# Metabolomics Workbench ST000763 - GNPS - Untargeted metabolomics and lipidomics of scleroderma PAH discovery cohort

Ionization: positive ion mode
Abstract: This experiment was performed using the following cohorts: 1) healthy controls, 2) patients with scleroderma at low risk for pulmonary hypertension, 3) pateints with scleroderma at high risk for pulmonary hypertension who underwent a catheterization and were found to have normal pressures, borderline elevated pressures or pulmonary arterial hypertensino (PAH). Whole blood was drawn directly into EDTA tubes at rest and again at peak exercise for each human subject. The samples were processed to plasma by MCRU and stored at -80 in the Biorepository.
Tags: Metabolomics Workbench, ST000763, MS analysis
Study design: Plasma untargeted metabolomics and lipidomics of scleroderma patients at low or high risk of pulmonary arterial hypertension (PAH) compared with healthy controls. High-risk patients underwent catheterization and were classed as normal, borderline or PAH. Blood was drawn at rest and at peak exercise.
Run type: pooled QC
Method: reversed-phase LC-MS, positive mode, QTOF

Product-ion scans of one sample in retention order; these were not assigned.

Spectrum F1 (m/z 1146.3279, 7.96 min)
m/z интенсивность
221.0843 1
266.9980 1
281.0508 4
297.0835 1
341.0165 4
355.0691 14
371.1013 15
415.0362 1
429.0879 13
445.1195 11
503.1050 5
519.1381 2
577.1244 1
651.1459 1
889.2292 1
1095.2582 1
1111.2876 13
1146.3240 100

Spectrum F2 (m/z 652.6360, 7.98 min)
m/z интенсивность
59.0631 11
263.2413 5
353.2688 9
355.2850 70
379.2834 25
407.3127 11
409.3284 5
435.3485 23
437.3510 4
463.3714 9
465.3950 4
491.4108 6
519.4445 16
547.4757 16
575.5045 15
617.5550 10
634.6089 20
652.6307 100

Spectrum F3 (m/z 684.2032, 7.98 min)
m/z интенсивность
147.0654 1
207.0327 3
221.0846 5
266.9987 2
281.0511 3
295.1015 1
341.0187 18
355.0707 11
400.9856 2
429.0893 28
489.0583 1
684.2021 100

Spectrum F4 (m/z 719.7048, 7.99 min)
m/z интенсивность
184.0735 8
236.2378 8
262.2511 16
264.2666 4
280.2592 3
321.2106 42
377.2379 4
584.5763 10
602.5871 100
620.5957 36
659.4893 45
719.7025 29

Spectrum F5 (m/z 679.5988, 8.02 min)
m/z интенсивность
59.0632 24
60.0653 1
379.2843 2
380.2870 5
381.3033 2
382.3083 5
383.3107 2
384.3214 4
489.3893 1
490.3965 5
562.5906 1
580.5966 8
602.5176 4
602.6013 1
603.5935 3
620.5895 4
677.4408 3
679.5950 100

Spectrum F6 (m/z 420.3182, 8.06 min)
m/z интенсивность
88.1174 2
100.1158 1
104.1063 1
162.9457 10
184.0775 3
222.0207 4
264.2694 4
266.9608 2
268.9686 2
301.2054 2
313.0132 10
319.1966 2
325.0389 8
385.2603 2
403.1894 2
403.2370 1
411.3165 21
420.3179 100

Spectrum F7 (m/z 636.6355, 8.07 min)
m/z интенсивность
250.2568 5
252.2683 5
264.2687 34
282.2781 9
337.2666 4
339.2910 7
537.5397 8
600.6058 11
601.5244 5
618.6191 100
619.5242 3
636.6317 46

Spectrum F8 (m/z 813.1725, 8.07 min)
m/z интенсивность
184.0735 100
640.5967 8
641.6087 6
764.5928 14
765.6013 13
795.6561 4
801.6866 58
802.6859 48
813.1684 56

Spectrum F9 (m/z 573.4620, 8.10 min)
m/z интенсивность
59.0634 21
453.1789 3
573.4642 100

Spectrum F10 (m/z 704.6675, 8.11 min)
m/z интенсивность
59.0638 8
184.0732 21
185.0753 4
185.0817 1
336.2160 2
369.3545 1
370.3563 2
579.5240 1
604.6060 1
605.6100 1
628.6076 6
686.5673 2
704.6658 100

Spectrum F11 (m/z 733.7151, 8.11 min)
m/z интенсивность
88.1119 17
184.0743 41
185.0797 9
250.2512 10
264.2678 9
278.2808 7
313.2675 12
314.2758 14
337.2676 8
342.2992 8
421.3282 8
598.5927 10
616.6031 70
628.5939 14
628.6091 15
634.6146 46
716.5353 14
733.7133 100

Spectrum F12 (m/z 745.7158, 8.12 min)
m/z интенсивность
184.0720 9
262.2527 11
264.2653 5
604.5300 4
610.5951 9
628.6027 100
646.6130 34
745.7218 28

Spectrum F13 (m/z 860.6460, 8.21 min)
m/z интенсивность
184.0716 7
185.0748 3
386.2808 1
474.3720 2
475.3680 2
677.5428 3
677.5645 2
698.6542 4
719.6318 13
757.5718 2
801.5262 2
801.5660 7
801.6385 2
801.6718 2
801.6982 1
802.6882 33
830.6803 2
860.6385 100

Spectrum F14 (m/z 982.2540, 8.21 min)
m/z интенсивность
223.0606 1
266.9936 1
281.0521 3
297.0794 2
297.0971 1
341.0195 4
355.0701 15
371.1028 14
415.0359 2
429.0861 6
429.1127 1
445.1187 12
503.1027 1
519.1434 1
595.1195 1
982.2545 100

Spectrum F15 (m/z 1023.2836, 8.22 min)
m/z интенсивность
59.0627 2
837.6953 11
1006.7701 5
1023.2817 100

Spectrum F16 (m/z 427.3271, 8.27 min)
m/z интенсивность
118.9192 1
162.9464 12
162.9672 1
184.0697 2
185.1127 1
222.0193 4
264.2684 7
286.6959 1
295.2080 1
376.3949 1
406.3364 1
409.3193 1
412.3197 1
418.3210 20
427.3262 100

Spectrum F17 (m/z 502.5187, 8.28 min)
m/z интенсивность
57.0731 2
88.1106 1
89.0609 11
100.1173 3
107.0700 32
289.2581 2
289.2729 12
303.2814 7
303.3030 4
418.3203 1
425.3120 3
485.3480 2
485.4895 19
502.5201 100

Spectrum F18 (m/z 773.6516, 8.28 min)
m/z интенсивность
184.0726 13
264.2690 1
392.3880 1
614.6227 10
632.6299 38
712.6093 2
755.6428 5
773.6456 100

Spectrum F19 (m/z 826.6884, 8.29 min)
m/z интенсивность
184.0724 36
654.6141 9
778.6040 25
815.6993 100
816.7003 4

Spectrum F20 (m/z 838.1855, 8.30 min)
m/z интенсивность
654.6152 65
655.6197 13
778.6068 100
779.6059 35
838.1823 24

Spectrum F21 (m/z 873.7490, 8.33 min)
m/z интенсивность
184.0730 16
815.6998 100
873.7508 21

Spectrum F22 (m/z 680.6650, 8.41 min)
m/z интенсивность
59.0631 15
264.2677 1
381.2994 6
383.3152 5
435.3468 2
437.3604 1
463.3780 2
491.4096 3
519.4441 1
547.4702 2
551.3279 1
581.6066 2
603.5312 2
604.6014 4
607.3865 2
622.6097 1
663.4497 6
680.6635 100

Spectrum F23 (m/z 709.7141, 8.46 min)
m/z интенсивность
59.0633 3
88.1136 25
236.2368 6
552.3395 3
586.5855 2
594.5591 1
604.6028 30
608.4123 1
610.6240 3
622.6076 18
664.4476 2
664.4627 5
664.6362 4
692.5656 1
707.4500 3
709.7170 100

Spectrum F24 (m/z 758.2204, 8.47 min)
m/z интенсивность
147.0661 2
184.0733 2
207.0331 1
221.0850 3
267.0001 1
281.0514 16
295.1028 1
326.9675 1
341.0179 8
355.0700 5
369.1218 1
415.0381 5
429.0889 10
503.1083 14
741.1985 1
758.2206 100

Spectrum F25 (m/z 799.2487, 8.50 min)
m/z интенсивность
59.0643 7
184.0722 15
391.2885 2
670.5793 1
670.6038 4
670.6367 1
671.6002 1
671.6349 1
684.6385 2
758.5815 2
760.5613 1
760.5960 2
769.1486 2
781.5891 1
781.6711 1
782.5669 12
799.2450 100

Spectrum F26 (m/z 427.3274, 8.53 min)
m/z интенсивность
88.1114 5
95.0895 2
100.1095 1
162.9471 6
162.9603 1
184.0752 2
185.1232 4
264.2665 8
308.2126 2
418.3226 29
427.3258 100

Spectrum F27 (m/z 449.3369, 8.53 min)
m/z интенсивность
59.0631 45
209.0253 2
350.3396 15
410.3327 3
419.3187 9
428.8214 2
433.1006 3
449.3347 100

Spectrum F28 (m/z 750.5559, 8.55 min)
m/z интенсивность
88.1138 7
310.3113 6
632.6224 5
633.6393 22
645.6149 2
645.6483 3
650.6461 9
651.6450 60
750.5548 100

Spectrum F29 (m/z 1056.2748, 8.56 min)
m/z интенсивность
223.0623 1
266.9953 2
281.0498 3
297.0816 1
341.0174 3
355.0706 12
371.0991 14
415.0419 1
429.0905 7
445.1210 9
503.1000 1
519.1378 3
595.1362 1
1052.9116 1
1056.2756 100

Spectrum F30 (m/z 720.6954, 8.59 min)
m/z интенсивность
59.0633 7
88.1129 1
184.0710 3
369.3539 3
579.5328 26
601.6088 2
619.6191 5
621.6282 2
644.6257 2
661.5292 1
662.6419 1
703.5485 1
720.6956 100

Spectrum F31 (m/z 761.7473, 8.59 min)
m/z интенсивность
184.0729 54
185.0762 9
264.2684 10
278.2837 6
626.6255 9
644.6314 100
662.6431 32
744.5453 3
761.7497 27

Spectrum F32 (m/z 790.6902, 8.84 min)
m/z интенсивность
100.1128 7
140.0695 1
141.1059 1
184.0727 9
185.0779 2
186.0757 1
605.5480 7
632.6353 1
649.6487 1
672.6290 2
673.6227 1
730.5515 1
731.5042 1
754.5961 1
754.6165 1
772.5474 1
773.5753 1
790.6834 100

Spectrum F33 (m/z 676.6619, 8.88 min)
m/z интенсивность
262.2516 3
264.2688 12
290.2844 9
292.2978 7
616.1784 3
640.6415 9
658.6479 100
676.6521 66

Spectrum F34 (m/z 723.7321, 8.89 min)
m/z интенсивность
59.0636 1
74.0979 8
88.1119 3
264.2679 4
282.2797 1
369.3524 2
370.3561 2
608.5755 2
614.6262 4
618.6190 1
632.6337 35
650.6433 15
663.4513 3
664.4763 1
706.5194 2
723.7322 100

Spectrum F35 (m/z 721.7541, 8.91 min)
m/z интенсивность
59.0632 1
88.1134 27
184.0747 1
266.2868 1
368.3894 1
369.3552 2
370.3547 3
451.2206 1
580.5377 6
616.6364 4
634.6490 20
640.6303 1
658.6468 4
676.6604 2
686.6124 1
703.6768 1
721.7538 100

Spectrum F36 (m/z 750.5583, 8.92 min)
m/z интенсивность
88.1127 3
633.6367 6
709.3798 100
750.5551 41

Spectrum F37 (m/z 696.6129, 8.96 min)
m/z интенсивность
293.2114 6
311.2216 4
369.3518 42
397.3311 8
423.3480 5
437.3636 5
439.3785 3
451.3765 3
509.4542 2
563.5040 6
577.5212 2
579.5245 2
581.5441 19
661.5973 2
678.6761 10
679.5682 3
686.6493 2
696.6072 100

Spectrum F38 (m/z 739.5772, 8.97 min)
m/z интенсивность
88.1133 26
556.5119 1
634.6495 19
648.6537 2
652.6603 36
739.5879 100

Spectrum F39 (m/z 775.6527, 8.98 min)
m/z интенсивность
59.0640 3
184.0727 9
185.0698 1
185.0803 1
262.2482 1
445.2018 5
445.2225 1
658.6156 1
658.6495 10
674.6392 6
676.6472 1
676.6733 3
690.5768 2
715.4553 24
732.4976 1
757.6172 1
775.6445 100

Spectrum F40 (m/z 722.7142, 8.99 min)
m/z интенсивность
59.0635 10
423.3489 4
425.3640 8
437.3572 2
449.3574 2
451.3831 2
463.3758 4
477.3941 3
491.4100 2
533.4514 2
561.4866 3
575.5004 2
589.5181 2
607.5685 3
622.6482 1
623.6522 5
646.6510 3
722.7111 100

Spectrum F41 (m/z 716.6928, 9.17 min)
m/z интенсивность
59.0630 28
716.6910 100

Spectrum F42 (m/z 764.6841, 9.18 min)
m/z интенсивность
100.1127 8
184.0735 1
369.3538 2
465.3939 1
466.3983 3
467.4026 2
492.4137 1
493.4171 2
521.4475 1
547.4634 1
574.4842 1
575.4962 3
579.5352 5
679.6064 1
682.6279 11
702.6023 4
747.6385 1
764.6803 100

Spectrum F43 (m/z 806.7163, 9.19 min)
m/z интенсивность
88.1132 13
184.0731 36
343.2599 5
495.4402 4
521.4553 7
533.4161 4
547.4720 13
549.4847 17
575.5023 100
577.5193 6
603.5364 25
702.6060 27
747.4869 4
789.6578 6

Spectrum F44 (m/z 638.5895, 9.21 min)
m/z интенсивность
268.2990 27
269.3030 33
270.3049 10
286.3093 11
287.3143 4
339.2842 8
369.3976 15
370.3995 13
509.1870 5
509.2007 9
565.2422 3
603.5155 11
618.6335 10
620.6582 100
621.3152 67
621.5419 3
621.6035 5
621.6557 4

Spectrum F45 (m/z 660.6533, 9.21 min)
m/z интенсивность
252.2696 7
264.2675 66
280.3030 4
282.2812 8
292.2991 42
310.3127 7
361.3570 6
396.4222 5
630.6419 5
642.6403 100

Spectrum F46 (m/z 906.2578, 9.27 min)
m/z интенсивность
147.0650 1
207.0327 1
221.0843 3
266.9984 1
281.0499 3
295.1023 1
341.0185 5
355.0693 11
400.9883 1
415.0366 1
429.0884 17
489.0553 1
503.1048 2
577.1210 1
651.1367 1
889.2338 1
906.2581 100

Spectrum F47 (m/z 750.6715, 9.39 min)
m/z интенсивность
88.1133 8
451.3774 7
453.3948 5
463.3820 1
465.3943 1
477.3926 5
479.4119 3
491.4077 2
493.4240 7
505.4278 2
507.4366 1
521.4575 2
535.4744 1
549.4863 12
561.4893 3
563.5019 2
575.4994 2
750.6646 100

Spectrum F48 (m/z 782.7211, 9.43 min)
m/z интенсивность
88.1129 33
184.0735 94
551.5024 11
577.5191 6
599.5018 16
723.4946 23
747.6314 9
782.7183 100

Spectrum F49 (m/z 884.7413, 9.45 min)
m/z интенсивность
573.4883 49
575.5031 45
587.4628 2
597.4893 2
599.5002 2
601.5192 5
611.4669 2
613.4841 2
625.5165 3
849.6945 2
867.7068 21
884.7376 100

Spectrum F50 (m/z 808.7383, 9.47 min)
m/z интенсивность
88.0775 3
88.1132 20
100.1130 2
184.0735 8
495.4395 1
521.4624 1
523.4747 3
535.4368 1
549.4884 4
551.5034 5
577.5193 13
603.5292 1
605.5515 1
625.5160 5
749.5087 7
773.6188 1
791.6741 2
808.7318 100

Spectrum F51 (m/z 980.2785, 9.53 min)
m/z интенсивность
147.0649 1
207.0313 1
221.0835 4
266.9994 1
281.0508 9
295.1014 2
341.0175 4
355.0691 9
369.1216 1
415.0352 2
429.0881 14
503.1065 12
725.1624 1
963.2495 2
963.7197 1
980.2751 100

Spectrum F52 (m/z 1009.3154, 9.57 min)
m/z интенсивность
415.0307 4
845.6560 6
956.6050 3
964.7264 9
1009.3042 100

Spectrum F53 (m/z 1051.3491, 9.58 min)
m/z интенсивность
88.0714 5
88.1143 100
184.0733 15
371.1084 11
821.6984 32
991.5899 71

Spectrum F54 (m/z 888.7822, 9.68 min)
m/z интенсивность
575.4994 33
576.5062 89
577.5107 100
578.5192 17
579.5268 16
601.5176 4
614.4844 4
615.4922 7
871.7266 48

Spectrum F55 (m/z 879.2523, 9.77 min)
m/z интенсивность
267.0010 9
281.0501 16
282.0553 8
341.0139 7
355.0717 47
356.0710 16
371.0993 29
371.1131 11
372.1033 19
373.1024 7
429.0865 10
445.1215 16
520.1530 11
797.6621 65
860.7074 8
873.6711 8
873.7051 23
879.2532 100

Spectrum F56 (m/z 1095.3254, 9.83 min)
m/z интенсивность
59.0608 3
371.1044 2
1000.7410 1
1095.3258 100

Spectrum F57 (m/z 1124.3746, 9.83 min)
m/z интенсивность
88.1128 26
823.6755 12
824.6785 5
899.7102 2
923.7371 2
940.8456 4
950.7204 5
975.7232 2
1107.7648 2
1124.3684 100

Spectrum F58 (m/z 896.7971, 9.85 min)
m/z интенсивность
573.4849 26
574.4891 72
575.4923 72
576.5024 9
577.5076 10
596.4775 17
597.4802 31
598.4890 35
599.4944 61
600.5039 44
601.5099 51
602.5206 19
603.5237 20
623.5032 8
624.5044 21
625.5073 26
861.7253 10
879.7316 100

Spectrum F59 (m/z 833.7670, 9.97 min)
m/z интенсивность
533.4562 13
534.4600 25
535.4717 53
536.4755 100
537.4866 14
538.4905 24
547.4712 15
548.4754 28
559.4738 18
560.4753 40
561.4870 30
562.4911 60
573.4872 33
574.4911 75
576.5057 28
588.5063 31
602.5223 15
816.7140 33

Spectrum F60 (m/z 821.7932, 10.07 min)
m/z интенсивность
263.2372 4
520.4437 6
521.4568 27
522.4601 45
523.4721 65
524.4746 93
547.4717 61
548.4747 100
549.4868 18
550.4908 37
552.5069 4
575.5027 48
576.5059 92
577.5189 8
578.5215 20
603.5337 6
604.5378 16
804.7156 8

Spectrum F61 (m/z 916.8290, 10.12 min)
m/z интенсивность
88.0772 1
88.1139 17
264.2670 1
601.5198 3
603.5338 14
605.5486 24
612.6042 1
615.4984 1
617.5120 1
899.7662 5
916.8212 100

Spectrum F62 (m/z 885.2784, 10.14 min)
m/z интенсивность
264.2692 16
563.5026 80
564.5040 20
575.5007 18
580.8305 38
581.8364 17
585.4831 14
586.5882 19
589.5244 16
599.5113 14
611.5014 21
612.8832 18
613.8931 14
625.5164 16
866.8384 79
867.7361 17
868.7589 14
885.2880 100

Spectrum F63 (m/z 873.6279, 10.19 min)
m/z интенсивность
243.2109 7
261.2215 14
262.2249 7
313.2737 9
339.2893 8
573.4865 43
574.4897 69
575.5015 54
576.5043 84
577.5171 70
578.5203 100
599.5018 63
600.5051 100
601.5175 12
602.5206 26
604.5366 6
838.7340 17
856.7442 77

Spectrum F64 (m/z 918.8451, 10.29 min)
m/z интенсивность
88.1136 45
603.5333 3
605.5478 2
613.8895 11
614.8918 3
915.9015 2
918.8392 100

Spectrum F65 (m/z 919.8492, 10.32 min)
m/z интенсивность
88.1133 10
612.8875 3
613.8904 50
614.8939 100
615.8965 14
919.8455 65

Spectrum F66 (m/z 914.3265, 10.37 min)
m/z интенсивность
608.8571 4
609.8651 36
610.8715 40
611.8775 31
612.8832 18
613.8894 7
895.8672 1
914.3237 100

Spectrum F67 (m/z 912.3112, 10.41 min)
m/z интенсивность
287.2362 4
589.5189 3
591.5306 38
599.5013 2
607.8487 15
608.8582 18
609.8637 17
610.8708 14
611.8763 9
612.8830 5
613.5188 9
613.8946 2
614.6209 3
625.5170 9
894.8629 17
895.7700 11
905.7502 5
912.3077 100

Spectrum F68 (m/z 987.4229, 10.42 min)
m/z интенсивность
88.1132 12
102.1284 2
116.1431 3
905.7511 52
987.4155 100

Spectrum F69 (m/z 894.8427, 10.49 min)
m/z интенсивность
59.0630 1
88.1127 10
551.5053 2
552.5038 4
552.5262 1
577.3776 1
577.5109 1
577.5295 1
578.5209 5
623.5077 2
828.6548 2
829.6418 1
829.6714 2
859.6962 2
859.7309 2
877.7673 1
892.0128 1
894.8420 100

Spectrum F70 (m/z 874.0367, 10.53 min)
m/z интенсивность
265.2785 9
574.4868 25
574.5967 18
575.4998 61
576.5054 100
576.6052 22
577.5203 22
578.5289 11
599.4965 30
600.5041 87
601.5102 12
601.5362 10
602.5112 11
602.5262 21
758.5568 15
856.7121 13
856.7551 40
856.8463 19

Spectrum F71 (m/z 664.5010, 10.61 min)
m/z интенсивность
147.1187 5
369.3495 100
552.3436 4
629.5192 4
629.5408 7

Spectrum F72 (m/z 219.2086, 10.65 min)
m/z интенсивность
54.9868 5
71.9542 3
98.9754 100
99.0095 3
107.0867 5
158.9961 19
159.0332 35
203.1452 6
219.2075 8

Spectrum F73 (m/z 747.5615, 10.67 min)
m/z интенсивность
147.1140 1
161.1315 2
175.1458 1
184.0726 2
189.1630 1
201.1590 1
243.2067 1
259.2437 1
287.2722 1
319.1917 22
369.3498 22
379.2133 8
379.2806 4
606.5439 1
745.1690 1
747.5580 100

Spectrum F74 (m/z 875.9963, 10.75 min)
m/z интенсивность
575.5002 56
576.5053 89
577.5182 42
578.5199 79
601.5178 43
602.5214 100
603.5274 4
604.5365 10
858.7581 20
858.8622 6
